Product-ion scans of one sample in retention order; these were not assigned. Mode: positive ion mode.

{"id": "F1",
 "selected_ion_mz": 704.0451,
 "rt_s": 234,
 "mz": [136.0336,202.0970,291.0000,308.9088,353.0212,398.0161,469.1815,568.7451,602.0273,603.0413,644.0143,645.0098,685.9609],
 "intensity": [5,6,4,5,8,6,4,5,15,8,100,19,5]}

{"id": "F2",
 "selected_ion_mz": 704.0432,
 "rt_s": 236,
 "mz": [261.0954,324.8942,326.9378,358.0456,479.0658,575.9857,602.0347,603.0362,622.0610,643.9056,644.0058,645.0134,646.0023,663.4280],
 "intensity": [5,6,5,5,5,5,12,6,7,5,100,24,6,8]}

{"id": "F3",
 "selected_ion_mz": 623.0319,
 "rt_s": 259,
 "mz": [289.9440,331.9554,351.9601,393.9696,395.9662,413.9764,415.9709,455.9884,475.9937,477.9890,540.0054,541.0089,558.0154,623.0323],
 "intensity": [6,9,7,20,5,12,11,18,21,35,100,11,32,97]}

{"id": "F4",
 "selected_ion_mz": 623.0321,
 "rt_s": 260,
 "mz": [289.9442,331.9534,351.9594,393.9689,413.9756,415.9714,455.9867,457.9834,475.9921,477.9896,540.0062,541.0087,558.0163,623.0328],
 "intensity": [8,12,8,25,16,14,22,8,26,42,100,12,36,97]}

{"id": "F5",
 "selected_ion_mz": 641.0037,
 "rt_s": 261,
 "mz": [540.0184,582.0155,602.0235,603.0198],
 "intensity": [5,7,100,16]}

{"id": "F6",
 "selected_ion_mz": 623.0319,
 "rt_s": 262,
 "mz": [289.9429,331.9528,351.9591,393.9700,413.9764,415.9718,455.9867,457.9812,475.9924,477.9895,540.0052,541.0073,558.0165,623.0322],
 "intensity": [7,13,9,24,14,14,19,7,23,39,100,11,34,95]}

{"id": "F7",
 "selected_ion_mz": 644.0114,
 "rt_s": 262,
 "mz": [125.9950,267.9514,332.9377,393.9753,455.9977,517.9979,520.0104,539.9994,582.0243,602.0194,603.0263,617.9726,637.9806,644.0104],
 "intensity": [9,8,10,8,9,20,7,21,17,100,25,8,11,75]}

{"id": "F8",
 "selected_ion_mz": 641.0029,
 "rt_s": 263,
 "mz": [226.9907,302.9594,342.8345,518.0235,579.4718,582.0089,602.0244,603.0233,622.0187,641.0056],
 "intensity": [4,5,4,5,5,7,100,14,9,18]}

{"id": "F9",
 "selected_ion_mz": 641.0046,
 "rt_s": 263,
 "mz": [175.0738,178.0170,300.9700,324.0662,329.9930,393.9696,491.1391,546.8784,582.0209,599.9883,602.0245,603.0085,603.0357,641.0078],
 "intensity": [6,7,6,6,5,8,5,7,7,7,100,15,17,14]}

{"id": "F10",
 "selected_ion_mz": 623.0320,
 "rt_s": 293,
 "mz": [331.9531,351.9599,353.9561,393.9698,413.9748,415.9703,455.9865,457.9820,475.9909,477.9891,540.0063,541.0093,558.0178,623.0321],
 "intensity": [13,8,5,22,17,15,20,7,22,37,100,13,34,94]}

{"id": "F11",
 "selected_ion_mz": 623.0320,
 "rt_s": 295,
 "mz": [289.9437,331.9531,351.9586,393.9702,413.9748,415.9708,455.9873,457.9818,475.9930,477.9881,540.0058,541.0073,558.0167,623.0322],
 "intensity": [9,12,9,22,14,14,20,7,22,36,100,11,36,99]}

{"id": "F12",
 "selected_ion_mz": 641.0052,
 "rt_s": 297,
 "mz": [229.0137,281.0980,353.2243,447.1701,520.0128,529.0405,540.0004,556.9597,577.9680,582.0150,602.0226,603.0305,638.2296,640.9974],
 "intensity": [6,11,7,6,7,6,16,6,7,8,100,22,6,11]}

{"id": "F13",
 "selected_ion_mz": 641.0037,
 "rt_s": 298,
 "mz": [145.0521,161.0702,163.0090,226.9466,269.9817,461.0776,477.9889,517.9969,571.0366,582.0188,602.0200,603.0376,637.9673,641.0062],
 "intensity": [9,7,9,8,9,9,14,8,9,15,100,39,10,8]}

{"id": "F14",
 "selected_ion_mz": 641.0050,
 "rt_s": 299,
 "mz": [182.9692,224.9353,310.9332,356.1528,365.1589,517.9836,540.0075,582.0206,602.0269,603.0281,603.1892,604.0466,638.1152,639.3064],
 "intensity": [5,6,5,4,4,4,13,7,100,18,4,6,4,5]}

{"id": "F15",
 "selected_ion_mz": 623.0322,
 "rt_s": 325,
 "mz": [289.9438,331.9534,351.9591,393.9711,413.9761,415.9703,455.9875,457.9843,475.9938,477.9890,540.0055,541.0072,558.0162,623.0319],
 "intensity": [7,11,8,22,13,15,18,6,21,36,100,11,32,87]}

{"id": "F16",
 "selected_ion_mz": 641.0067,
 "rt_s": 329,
 "mz": [176.0747,266.0527,453.0463,479.9052,582.0089,600.0445,602.0192,603.0268,641.0061],
 "intensity": [8,11,8,14,12,10,100,10,19]}

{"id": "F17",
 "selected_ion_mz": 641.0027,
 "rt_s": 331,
 "mz": [123.1170,239.9500,380.9969,582.0016,602.0295,603.0279,641.0099],
 "intensity": [13,10,9,25,100,17,11]}

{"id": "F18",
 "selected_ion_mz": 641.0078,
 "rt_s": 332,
 "mz": [332.9912,468.8880,566.7584,579.0633,582.0027,590.9485,602.0271,603.0363],
 "intensity": [10,10,8,12,17,10,100,10]}

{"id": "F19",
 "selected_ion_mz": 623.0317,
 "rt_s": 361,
 "mz": [289.9420,331.9537,351.9595,393.9705,413.9749,415.9711,455.9867,457.9812,475.9914,477.9885,540.0054,541.0087,558.0154,623.0324],
 "intensity": [8,13,8,22,15,15,20,6,22,41,100,11,34,96]}

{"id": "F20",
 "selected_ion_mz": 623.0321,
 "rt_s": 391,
 "mz": [289.9419,331.9524,351.9605,393.9703,413.9759,415.9720,455.9864,457.9823,475.9938,477.9882,540.0065,541.0062,558.0173,623.0327],
 "intensity": [6,10,9,20,12,13,20,6,22,37,94,10,31,100]}

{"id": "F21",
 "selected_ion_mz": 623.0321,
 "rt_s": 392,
 "mz": [289.9431,331.9520,351.9584,393.9699,413.9747,415.9710,455.9856,457.9845,475.9925,477.9881,540.0055,541.0087,558.0162,623.0313],
 "intensity": [7,11,9,22,17,15,21,8,23,44,100,12,37,92]}

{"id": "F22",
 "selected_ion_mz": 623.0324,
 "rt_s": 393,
 "mz": [289.9402,331.9532,351.9581,393.9682,413.9742,415.9706,455.9865,457.9835,475.9926,477.9882,540.0054,541.0076,558.0146,623.0316],
 "intensity": [7,13,7,23,13,16,19,7,22,40,100,12,32,96]}

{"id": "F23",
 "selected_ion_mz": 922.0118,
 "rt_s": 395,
 "mz": [140.0689,167.1130,185.1310,226.9389,233.0176,303.0841,305.1729,339.1763,357.9021,368.2426,382.7474,642.0619,922.0108],
 "intensity": [10,6,6,5,6,6,6,8,5,5,6,6,100]}

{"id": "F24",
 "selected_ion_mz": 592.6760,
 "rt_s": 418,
 "mz": [164.9300,193.1918,220.9393,259.1204,283.2740,286.9370,590.7024,592.6708],
 "intensity": [4,4,4,4,4,4,4,100]}

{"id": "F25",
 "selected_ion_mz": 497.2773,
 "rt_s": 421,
 "mz": [168.0076,189.0507,212.2430,226.9505,235.0473,271.0334,371.8098,386.1438,441.2116,497.2769],
 "intensity": [5,5,4,4,4,5,6,4,22,100]}

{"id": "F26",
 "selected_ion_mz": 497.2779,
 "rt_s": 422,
 "mz": [202.1073,235.0523,269.1841,311.9417,343.1611,385.1413,426.1902,441.2175,442.2063,461.1674,497.2773],
 "intensity": [4,7,5,5,4,4,5,29,7,5,100]}

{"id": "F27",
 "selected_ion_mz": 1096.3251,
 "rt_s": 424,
 "mz": [146.9998,156.0488,246.1510,320.1382,323.0695,447.1284,519.2684,622.0305,623.0301,624.0326,653.9464,719.3210,1008.0181],
 "intensity": [6,5,4,4,5,5,11,100,16,12,5,5,6]}

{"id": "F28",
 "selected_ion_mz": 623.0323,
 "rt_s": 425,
 "mz": [289.9445,331.9537,351.9619,393.9697,413.9757,415.9712,455.9875,457.9839,475.9956,477.9882,540.0055,541.0082,558.0166,623.0319],
 "intensity": [6,14,8,22,15,14,19,6,25,37,100,12,35,91]}

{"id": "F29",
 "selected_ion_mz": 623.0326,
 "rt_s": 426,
 "mz": [289.9439,331.9543,351.9610,393.9702,413.9742,415.9726,455.9863,457.9821,475.9927,477.9878,540.0064,541.0074,558.0159,623.0320],
 "intensity": [10,13,10,23,16,15,22,6,21,40,100,10,35,95]}

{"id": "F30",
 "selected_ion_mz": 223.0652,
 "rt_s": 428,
 "mz": [121.0633,122.0770,151.0251,163.0804,191.0011,207.0341,210.0143],
 "intensity": [33,33,35,30,43,100,69]}

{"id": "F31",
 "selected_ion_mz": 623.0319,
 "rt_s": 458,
 "mz": [289.9456,331.9532,393.9699,413.9758,415.9727,455.9875,457.9842,475.9936,477.9894,478.9846,540.0062,541.0089,558.0172,623.0329],
 "intensity": [8,12,22,14,14,21,7,23,38,7,100,12,31,88]}

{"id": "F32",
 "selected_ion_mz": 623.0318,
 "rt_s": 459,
 "mz": [331.9524,351.9593,393.9697,395.9623,413.9756,415.9712,455.9855,457.9822,475.9921,477.9887,540.0049,541.0082,558.0156,623.0314],
 "intensity": [12,10,24,6,15,14,21,7,21,38,95,13,35,100]}

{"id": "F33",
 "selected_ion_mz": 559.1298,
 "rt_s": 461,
 "mz": [223.0656,225.0437,226.0441,227.0441,286.0078,287.0103,299.0558,300.0638,301.0678,301.2094,355.0704,356.0590,357.0672,559.1299],
 "intensity": [9,8,9,8,4,4,5,3,6,6,4,4,5,100]}

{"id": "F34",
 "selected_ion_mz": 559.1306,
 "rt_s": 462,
 "mz": [223.0646,224.0676,225.0464,226.0446,227.0398,287.0074,299.0655,301.0596,301.2155,305.0170,356.0714,357.0671,358.0633,559.1320],
 "intensity": [6,5,6,3,4,2,3,6,2,2,3,6,2,100]}

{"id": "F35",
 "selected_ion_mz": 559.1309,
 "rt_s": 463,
 "mz": [184.8967,223.0656,225.0423,266.9975,285.0058,287.0045,299.0578,300.0590,301.0568,302.0597,305.0269,356.0627,357.0698,559.1312],
 "intensity": [4,7,8,3,2,4,3,4,7,4,3,3,8,100]}

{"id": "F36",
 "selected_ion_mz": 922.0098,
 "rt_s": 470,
 "mz": [140.0701,146.9824,184.0711,212.1658,300.2073,319.2122,355.2708,561.4197,615.5780,767.4517,863.5156,922.0176],
 "intensity": [6,8,26,6,6,5,5,6,6,5,6,100]}

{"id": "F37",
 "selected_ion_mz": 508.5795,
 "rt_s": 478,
 "mz": [151.0993,161.1321,182.8922,256.2981,256.9565,284.3261,323.1163,407.1946,425.8306,469.3649,508.5780],
 "intensity": [4,4,3,4,3,5,5,4,4,3,100]}

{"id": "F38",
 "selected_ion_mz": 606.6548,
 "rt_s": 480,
 "mz": [191.0301,210.9821,213.0007,261.0500,267.2668,268.2722,282.3195,296.3286,300.2800,323.3313,352.4047,435.3023,510.9781,606.6608],
 "intensity": [6,7,7,7,7,7,6,27,7,20,11,6,6,100]}

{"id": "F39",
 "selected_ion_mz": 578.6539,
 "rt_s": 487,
 "mz": [111.1191,115.0694,143.0763,239.2343,264.2434,267.2747,296.3326,310.3451,324.3657,327.3767,352.3880,576.4100,576.6371,578.6567],
 "intensity": [8,8,6,10,6,7,20,9,14,10,7,8,8,100]}

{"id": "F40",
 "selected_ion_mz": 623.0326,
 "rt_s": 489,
 "mz": [289.9426,331.9537,351.9602,393.9699,413.9757,415.9715,455.9867,475.9915,477.9883,540.0052,541.0090,558.0192,620.7057,623.0330],
 "intensity": [7,13,9,20,18,17,20,28,42,100,12,29,10,92]}

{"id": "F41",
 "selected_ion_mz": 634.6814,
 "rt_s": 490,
 "mz": [95.0956,487.3462,632.7306,633.1490,634.6868],
 "intensity": [5,4,5,100,26]}

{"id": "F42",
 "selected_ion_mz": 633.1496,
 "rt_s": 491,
 "mz": [223.0647,225.0453,286.0063,287.0058,299.0624,300.0655,301.0592,355.0716,356.0681,357.0684,358.0710,359.0323,361.0296,633.1511],
 "intensity": [5,2,2,3,4,4,3,5,3,7,3,2,3,100]}

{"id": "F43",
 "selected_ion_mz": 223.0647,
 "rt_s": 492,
 "mz": [110.0860,130.9710,132.9581,152.0394,155.9778,162.9735,169.0351,189.0240,191.0011,196.9749,207.0327,208.0405,209.0147,210.0091],
 "intensity": [7,7,8,7,9,12,27,7,49,13,100,13,73,21]}

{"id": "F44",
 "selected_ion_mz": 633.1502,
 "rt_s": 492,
 "mz": [223.0637,225.0521,285.0117,286.0114,287.0076,299.0632,300.0612,301.0601,355.0693,356.0706,357.0698,358.0661,361.0266,633.1503],
 "intensity": [8,5,5,4,6,7,4,7,5,6,12,6,4,100]}

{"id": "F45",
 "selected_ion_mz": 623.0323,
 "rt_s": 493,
 "mz": [331.9545,351.9594,393.9687,413.9749,415.9709,455.9882,457.9831,475.9947,477.9890,540.0054,541.0102,558.0152,620.7056,623.0312],
 "intensity": [9,7,18,14,13,19,6,21,41,100,13,36,14,94]}

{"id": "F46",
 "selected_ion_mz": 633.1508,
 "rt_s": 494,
 "mz": [223.0627,224.0644,225.0582,227.0484,285.0116,287.0040,299.0611,300.0630,301.0661,355.0663,356.0735,357.0700,361.0251,633.1555],
 "intensity": [6,7,12,7,11,7,8,7,16,10,7,15,8,100]}

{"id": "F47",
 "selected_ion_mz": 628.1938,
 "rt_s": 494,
 "mz": [223.0661,224.0639,225.0476,285.0087,299.0586,300.0654,301.0638,303.0228,355.0699,356.0661,357.0742,359.0242,361.0307,371.0981],
 "intensity": [61,19,45,80,100,27,21,17,77,30,20,52,15,33]}

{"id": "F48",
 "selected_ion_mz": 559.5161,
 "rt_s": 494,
 "mz": [148.0857,178.0284,184.8914,191.1414,284.3378,293.1371,457.2992,559.5167],
 "intensity": [4,5,4,3,4,4,4,100]}

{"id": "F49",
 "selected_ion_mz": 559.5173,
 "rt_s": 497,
 "mz": [121.1056,162.9116,183.1799,216.9354,311.2869,326.8947,462.2260,495.9927,559.5164],
 "intensity": [5,4,5,4,5,4,4,4,100]}

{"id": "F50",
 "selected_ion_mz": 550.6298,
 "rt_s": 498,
 "mz": [135.0865,142.1660,184.8887,186.9762,270.3142,271.2942,284.3213,285.0185,294.3174,296.3326,297.3369,354.3849,548.5977,550.6245],
 "intensity": [4,3,4,4,4,4,4,5,5,46,5,3,8,100]}

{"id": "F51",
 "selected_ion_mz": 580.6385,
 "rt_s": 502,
 "mz": [239.2002,267.2737,268.3018,269.3060,282.2656,296.3311,324.3690,325.3634,337.1376,560.6279,562.6345,577.6789,578.6603,580.6318],
 "intensity": [7,11,10,6,7,28,14,9,9,6,9,7,100,46]}

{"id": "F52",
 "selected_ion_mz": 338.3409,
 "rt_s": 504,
 "mz": [95.0917,97.0710,100.0789,100.1190,107.0900,109.1064,114.0960,135.1203,139.1164,149.1369,177.1626,191.1821,321.3183,338.3402],
 "intensity": [78,52,35,25,65,35,41,100,25,69,35,33,33,54]}

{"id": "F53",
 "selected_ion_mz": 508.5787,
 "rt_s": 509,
 "mz": [176.0675,184.8917,191.1132,194.1696,247.0022,256.2625,282.2740,426.8387,508.5751],
 "intensity": [6,19,6,6,6,6,6,6,100]}

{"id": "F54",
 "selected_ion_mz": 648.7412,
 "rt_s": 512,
 "mz": [184.0740,253.2191,275.1241,292.2248,293.2056,340.3860,391.2472,483.0895,519.3575,634.6711,646.5032,646.6870,646.7294,648.7345],
 "intensity": [4,6,6,5,5,12,4,5,5,5,5,8,12,100]}

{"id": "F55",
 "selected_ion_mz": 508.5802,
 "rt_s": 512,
 "mz": [184.8857,256.3034,425.8243,508.5791],
 "intensity": [11,4,4,100]}

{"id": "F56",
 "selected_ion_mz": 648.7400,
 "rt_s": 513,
 "mz": [140.0714,146.9221,149.0993,184.0737,218.1111,263.2444,290.8412,291.2003,341.3162,350.8380,515.3765,645.4908,646.7180,648.7388],
 "intensity": [4,4,5,5,7,5,4,4,4,5,4,6,12,100]}

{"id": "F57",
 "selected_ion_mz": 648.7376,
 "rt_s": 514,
 "mz": [111.1208,114.1351,117.0745,158.9774,184.8891,218.0794,249.1059,284.2976,303.8311,337.2218,340.3899,632.6930,646.7120,648.7374],
 "intensity": [5,5,5,4,4,4,4,5,7,4,5,7,17,100]}

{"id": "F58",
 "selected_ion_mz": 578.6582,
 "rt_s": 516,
 "mz": [132.0579,216.9266,239.2308,267.2726,272.3088,296.3275,300.3337,324.3634,326.3762,352.3920,562.6277,575.5074,576.6442,578.6578],
 "intensity": [4,4,7,4,4,8,5,19,5,6,5,4,14,100]}

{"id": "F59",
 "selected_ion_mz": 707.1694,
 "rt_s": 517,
 "mz": [223.0648,224.0650,225.0493,285.0087,299.0612,300.0621,301.0591,355.0684,356.0689,357.0669,359.0280,360.0285,361.0262,707.1685],
 "intensity": [6,3,3,3,4,3,4,7,6,9,5,4,5,100]}

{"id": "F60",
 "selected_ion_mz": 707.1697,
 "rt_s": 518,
 "mz": [223.0641,225.0508,285.0103,286.0120,299.0623,300.0638,301.0591,355.0710,356.0688,357.0688,359.0279,360.0291,361.0267,707.1703],
 "intensity": [7,4,4,4,8,4,5,7,6,10,4,4,6,100]}

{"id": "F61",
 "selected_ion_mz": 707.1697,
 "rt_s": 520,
 "mz": [167.0570,225.0473,227.0380,285.0084,287.0117,299.0588,300.0673,355.0692,356.0697,361.0302,495.2693,551.3192,663.4626,707.1688],
 "intensity": [5,5,7,6,8,10,5,6,18,7,8,5,5,100]}

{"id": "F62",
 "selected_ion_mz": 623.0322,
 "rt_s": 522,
 "mz": [289.9440,331.9540,393.9706,413.9764,415.9717,455.9868,457.9813,475.9937,477.9893,540.0060,541.0098,558.0170,620.7056,623.0306],
 "intensity": [9,13,22,17,14,21,7,20,44,100,12,34,35,95]}

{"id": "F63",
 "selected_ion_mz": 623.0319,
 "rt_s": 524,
 "mz": [289.9428,331.9539,351.9590,393.9691,413.9752,415.9713,455.9867,475.9935,477.9898,540.0060,541.0087,558.0154,620.7048,623.0329],
 "intensity": [7,10,13,23,16,16,21,23,42,100,12,33,33,93]}

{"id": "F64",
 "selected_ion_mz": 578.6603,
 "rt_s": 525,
 "mz": [119.0770,240.2714,268.2989,282.3207,296.3272,300.3273,324.3567,326.3810,340.3978,352.3863,562.6385,563.6283,576.6352,578.6578],
 "intensity": [4,4,9,5,13,10,9,8,4,5,4,5,13,100]}

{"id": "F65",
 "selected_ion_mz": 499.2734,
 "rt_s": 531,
 "mz": [105.0799,171.0164,253.0265,264.2732,284.8140,287.1389,295.2060,300.3283,315.2483,453.2886,499.2744],
 "intensity": [3,4,3,3,4,3,3,10,4,3,100]}

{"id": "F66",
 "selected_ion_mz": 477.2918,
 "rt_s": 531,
 "mz": [147.1184,177.0177,253.0425,254.0467,271.0538,309.1042,310.1090,365.1677,366.1686],
 "intensity": [8,7,100,11,9,52,10,20,6]}

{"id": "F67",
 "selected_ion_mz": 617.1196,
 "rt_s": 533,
 "mz": [156.0677,223.0619,225.0567,227.0370,299.0626,300.0611,301.0602,312.3513,357.0744,393.9742,540.0051,558.0127,615.5750,617.1139],
 "intensity": [7,15,17,7,14,12,35,12,14,9,19,10,7,100]}

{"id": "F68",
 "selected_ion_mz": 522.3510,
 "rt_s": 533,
 "mz": [107.9677,213.1904,226.9540,239.2110,268.2943,270.3157,282.3135,309.1094,328.3581,329.3551,381.2956,381.3205,495.8166,520.5610],
 "intensity": [100,50,45,54,63,46,77,48,57,65,46,46,69,64]}

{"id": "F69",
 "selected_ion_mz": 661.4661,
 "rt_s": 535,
 "mz": [107.0935,147.1235,195.0727,195.0978,322.9083,384.2432,405.2200,439.1993,467.3670,489.3601,490.3546,495.2579,551.3255,661.4648],
 "intensity": [8,8,6,10,6,7,20,10,13,31,10,15,11,100]}

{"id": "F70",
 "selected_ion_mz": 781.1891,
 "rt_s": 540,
 "mz": [223.0646,285.0085,299.0620,300.0606,301.0597,355.0692,356.0701,357.0671,358.0680,359.0280,360.0282,361.0255,373.0971,781.1891],
 "intensity": [6,4,9,4,4,12,11,12,4,5,4,5,4,100]}

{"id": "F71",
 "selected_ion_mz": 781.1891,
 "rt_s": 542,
 "mz": [223.0650,285.0087,299.0638,300.0613,301.0562,355.0711,356.0710,357.0691,359.0322,360.0291,361.0256,373.0979,431.0828,781.1887],
 "intensity": [11,7,12,5,7,18,11,16,8,9,8,7,5,100]}

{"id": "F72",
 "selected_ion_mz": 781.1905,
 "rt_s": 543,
 "mz": [223.0607,225.0431,285.0050,287.0125,299.0615,300.0667,301.0598,355.0671,356.0680,357.0663,358.0710,359.0294,374.0848,781.1906],
 "intensity": [6,7,8,6,15,8,8,14,14,22,7,10,6,100]}

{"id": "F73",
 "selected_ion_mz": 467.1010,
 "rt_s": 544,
 "mz": [109.1059,138.9837,163.1541,168.0019,184.8919,225.0511,272.2935,273.2979,300.3246,338.3801,341.4006,356.3886,370.0367,467.1005],
 "intensity": [7,4,5,4,6,6,15,7,13,10,5,10,4,100]}

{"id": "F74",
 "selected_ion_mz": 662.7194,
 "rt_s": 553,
 "mz": [184.0716,269.1407,300.3219,323.3127,340.3558,352.3985,383.1363,390.2608,439.1967,491.5469,495.2678,549.5911,551.3367,662.7184],
 "intensity": [7,7,8,9,8,12,11,7,9,8,20,7,9,100]}

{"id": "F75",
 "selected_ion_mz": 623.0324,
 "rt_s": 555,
 "mz": [331.9511,333.9483,351.9595,393.9705,413.9736,415.9716,455.9862,475.9916,477.9882,540.0060,541.0105,558.0165,620.7053,623.0325],
 "intensity": [9,6,8,23,15,15,19,25,30,100,14,33,66,84]}

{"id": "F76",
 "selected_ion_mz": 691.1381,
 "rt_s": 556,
 "mz": [223.0616,224.0640,225.0449,227.0425,299.0598,300.0591,301.0577,355.0655,356.0666,357.0658,358.0641,517.3835,689.4924,691.1365],
 "intensity": [10,5,5,8,6,8,8,5,7,7,5,5,8,100]}

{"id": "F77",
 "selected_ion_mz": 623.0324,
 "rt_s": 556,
 "mz": [289.9427,331.9521,351.9611,393.9704,413.9759,415.9699,455.9845,475.9942,477.9878,540.0069,541.0056,558.0162,620.7061,623.0334],
 "intensity": [9,12,10,27,17,15,17,25,46,100,11,34,66,76]}

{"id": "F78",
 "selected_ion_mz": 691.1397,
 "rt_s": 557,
 "mz": [111.1237,195.0931,223.0661,225.0470,285.0113,299.0664,300.0601,357.0499,357.0780,358.0695,405.2284,597.4844,689.4816,691.1393],
 "intensity": [7,7,7,33,8,9,14,7,10,8,10,11,14,100]}

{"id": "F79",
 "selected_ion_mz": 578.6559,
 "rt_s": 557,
 "mz": [268.3014,282.2829,295.3011,296.2601,296.3263,297.3363,300.3213,301.3290,324.3679,326.3738,352.3969,562.6226,576.6526,578.6572],
 "intensity": [8,4,4,7,14,5,10,10,9,5,5,8,17,100]}

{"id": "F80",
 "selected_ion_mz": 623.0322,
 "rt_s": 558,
 "mz": [331.9537,351.9593,393.9699,413.9762,415.9721,455.9843,475.9941,477.9894,478.9897,540.0045,541.0073,558.0167,620.7063,623.0308],
 "intensity": [14,11,27,15,14,21,24,35,7,100,11,40,67,85]}

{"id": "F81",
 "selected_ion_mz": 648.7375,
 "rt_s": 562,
 "mz": [97.0692,173.1218,180.1750,323.3404,328.3582,340.3254,340.3937,340.4204,380.3788,536.6255,591.6822,592.6694,646.7177,648.7391],
 "intensity": [2,3,2,2,3,4,4,4,3,3,4,3,13,100]}

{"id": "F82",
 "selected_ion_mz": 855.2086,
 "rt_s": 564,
 "mz": [223.0640,285.0092,299.0623,300.0625,355.0704,356.0710,357.0682,359.0273,360.0284,361.0267,371.1008,372.1012,373.0938,855.2094],
 "intensity": [9,6,12,6,21,18,17,10,7,7,8,6,6,100]}

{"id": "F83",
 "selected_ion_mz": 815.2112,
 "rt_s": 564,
 "mz": [167.0588,225.0444,239.0954,240.0980,285.0095,299.0617,300.0629,303.0187,344.9754,355.0683,356.0700,359.0293,415.0349,418.9983],
 "intensity": [44,29,70,14,22,78,17,12,13,100,27,34,14,12]}

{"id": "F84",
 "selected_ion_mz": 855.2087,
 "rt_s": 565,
 "mz": [223.0636,285.0099,299.0614,300.0611,301.0582,355.0688,356.0706,357.0666,358.0687,359.0297,361.0237,371.0985,373.0967,855.2086],
 "intensity": [7,6,13,6,6,23,13,14,6,10,8,7,6,100]}

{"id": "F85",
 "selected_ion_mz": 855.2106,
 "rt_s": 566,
 "mz": [167.0565,224.0644,285.0105,299.0612,300.0575,301.0597,355.0687,356.0718,357.0727,359.0277,360.0288,361.0219,373.0969,855.2109],
 "intensity": [10,11,12,20,9,16,25,21,20,20,11,12,12,100]}

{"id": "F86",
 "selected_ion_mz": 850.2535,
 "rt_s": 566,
 "mz": [223.0653,239.0947,285.0113,299.0618,300.0616,355.0690,356.0709,357.0648,359.0301,360.0283,371.1013,372.1076,373.0816,429.0872],
 "intensity": [30,13,18,82,19,100,48,18,44,21,30,17,27,21]}

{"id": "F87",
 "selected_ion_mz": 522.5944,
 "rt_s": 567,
 "mz": [188.9105,270.3138,277.2107,282.3169,294.8596,300.3255,311.3463,328.3545,329.3648,336.9459,362.7788,520.3822,520.5812,522.5953],
 "intensity": [4,5,3,9,3,4,4,15,5,4,3,4,4,100]}

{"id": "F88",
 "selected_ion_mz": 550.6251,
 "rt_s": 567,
 "mz": [102.1324,268.2956,270.3139,272.2944,282.3176,284.3340,285.3390,296.3307,297.3331,298.3403,300.3306,356.3814,534.5962,550.6255],
 "intensity": [4,4,4,7,6,4,4,38,7,5,13,10,4,100]}

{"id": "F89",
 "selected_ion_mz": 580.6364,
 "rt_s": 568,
 "mz": [239.2267,268.2986,270.3191,284.3290,296.3275,297.3402,300.3248,323.3260,324.3650,325.3621,562.6307,577.6420,578.6575,580.6350],
 "intensity": [5,11,5,6,13,7,30,5,17,7,14,6,100,50]}

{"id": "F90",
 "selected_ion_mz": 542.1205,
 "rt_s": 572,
 "mz": [167.0604,256.2635,300.3236,301.0589,301.3272,302.0622,302.3286,303.0694,347.9774,418.0326,538.6196,539.6193,540.5170,542.1224],
 "intensity": [3,2,9,3,7,3,2,2,3,2,13,27,2,100]}

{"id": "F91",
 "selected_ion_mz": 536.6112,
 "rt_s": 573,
 "mz": [149.0473,167.0577,225.0442,239.0958,281.0501,284.3299,299.0611,300.0623,300.3239,301.0610,344.9748,359.0280,415.0376,536.6114],
 "intensity": [2,4,1,1,2,3,12,3,1,1,2,1,1,100]}

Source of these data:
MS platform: impact
Study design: Extracts of Trachymyrmex septentrionalis fungus garden and ants (adults, and treated groups) colonized or treated with three Trichoderma strains, compared with PBS control. The design aims to profile metabolites produced by Trichoderma in fungus gardens.
Run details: run type: blank
Title: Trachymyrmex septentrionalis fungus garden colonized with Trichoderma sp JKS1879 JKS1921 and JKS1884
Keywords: Fungus garden, Trichoderma
